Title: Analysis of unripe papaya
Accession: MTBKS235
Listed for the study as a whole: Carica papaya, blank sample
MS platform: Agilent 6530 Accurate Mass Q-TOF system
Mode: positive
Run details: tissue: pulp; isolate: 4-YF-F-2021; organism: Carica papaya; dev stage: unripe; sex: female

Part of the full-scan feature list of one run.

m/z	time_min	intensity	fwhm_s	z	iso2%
228.194	29.37	1.7e3	29	-	-
537.377	29.40	2.8e3	7	2	-
280.262	29.40	1.9e3	3	-	-
171.147	29.41	1.8e3	37	-	-
271.316	29.43	1.5e3	3	-	-
758.564	29.44	1.9e3	10	-	-
111.010	29.46	1.6e3	25	-	-
200.199	29.47	3.2e3	6	1	-
286.308	29.50	2.3e3	6	-	-
240.131	29.50	1.3e3	10	-	-
143.000	29.50	1.3e3	6	-	-
515.865	29.51	2.7e3	5	2	-
261.110	29.51	2.3e3	11	-	-
121.051	29.51	1.5e3	3	-	-
117.091	29.53	1.7e3	7	-	-
280.262	29.53	2.8e3	6	-	-
199.167	29.57	1.3e3	2	-	-
417.240	29.57	2.9e3	9	-	-
253.179	29.58	2.7e3	6	-	-
304.301	29.58	1.6e3	1	-	-
435.251	29.60	3.6e3	9	-	-
171.149	29.61	1.7e3	5	-	-
458.313	29.62	1.4e3	6	-	-
304.301	29.64	1.6e3	3	-	-
228.198	29.65	1.7e3	3	-	-
168.052	29.65	1.4e3	1	-	-
435.249	29.68	1.9e3	8	-	-
199.168	29.68	1.8e3	13	-	-
417.237	29.69	1.9e3	5	-	-
141.958	29.69	1.9e3	26	-	-
130.050	29.69	1.5e3	9	-	-
320.242	29.71	1.4e3	4	-	-
493.350	29.75	1.5e3	6	-	-
219.193	29.76	3.6e3	7	1	-
304.298	29.77	1.7e3	23	-	-
417.239	29.79	1.3e3	5	-	-
236.220	29.79	1.8e3	6	-	-
111.115	29.81	1.3e3	2	-	-
223.987	29.82	1.4e3	13	-	-
197.096	29.83	2.0e3	4	-	-
418.798	29.84	2.0e3	6	-	-
419.305	29.84	1.7e3	7	-	-
219.192	29.84	1.4e3	3	-	-
149.059	29.85	3.7e3	6	-	-
284.184	29.85	2.8e3	6	-	-
172.098	29.85	1.3e3	8	-	-
428.315	29.86	2.7e3	8	2	-
836.588	29.86	2.0e3	7	-	-
171.147	29.86	1.9e3	15	-	-
261.108	29.89	2.9e3	28	-	-
151.034	29.91	3.0e3	83	-	-
406.301	29.92	1.9e3	2	-	-
199.168	29.92	1.3e3	8	-	-
396.785	29.94	2.5e3	6	1	-
228.194	29.94	1.8e3	27	-	-
412.306	29.95	1.3e3	6	-	-
434.314	29.95	1.4e3	2	-	-
127.023	29.98	3.0e3	56	-	-
172.098	29.98	1.4e3	3	-	-
344.313	30.01	1.5e3	4	-	-
279.156	30.02	1.4e3	6	-	-
199.167	30.02	1.3e3	15	-	-
59.052	30.02	1.3e3	17	-	-
383.286	30.02	3.9e3	7	2	-
168.049	30.04	1.9e3	50	-	-
437.372	30.06	1.5e3	6	-	-
219.175	30.06	1.4e3	5	-	-
449.326	30.07	1.8e3	11	-	-
286.236	30.07	1.5e3	8	-	-
293.211	30.07	1.3e3	2	-	-
355.225	30.11	1.5e3	3	-	-
405.293	30.11	4.0e3	7	-	-
425.207	30.11	1.4e3	5	-	-
107.071	30.12	1.4e3	19	-	-
118.086	30.12	1.3e3	38	-	-
419.303	30.13	2.3e3	6	-	-
229.143	30.17	3.0e3	5	-	-
661.489	30.22	3.1e3	7	-	-
427.309	30.23	1.7e3	4	-	-
228.194	30.24	1.8e3	5	-	-
427.315	30.27	1.7e3	8	-	-
449.326	30.27	1.4e3	10	-	-
59.052	30.28	1.4e3	5	-	-
356.350	30.30	3.5e3	10	1	-
427.312	30.36	1.8e3	9	2	-
534.362	30.36	1.5e3	6	-	-
267.171	30.37	2.6e3	6	-	-
405.297	30.37	1.8e3	11	-	-
296.258	30.38	1.8e3	3	-	-
270.170	30.38	1.5e3	10	-	-
172.096	30.40	1.6e3	22	-	-
205.142	30.45	1.4e3	4	-	-
125.987	30.45	1.4e3	12	-	-
759.570	30.48	1.3e3	10	-	-
304.298	30.48	1.3e3	15	-	-
296.256	30.48	2.3e3	7	-	-
130.053	30.50	1.3e3	2	-	-
427.309	30.51	1.5e3	2	-	-
529.410	30.53	3.4e3	8	1	-
270.170	30.53	1.4e3	18	-	-
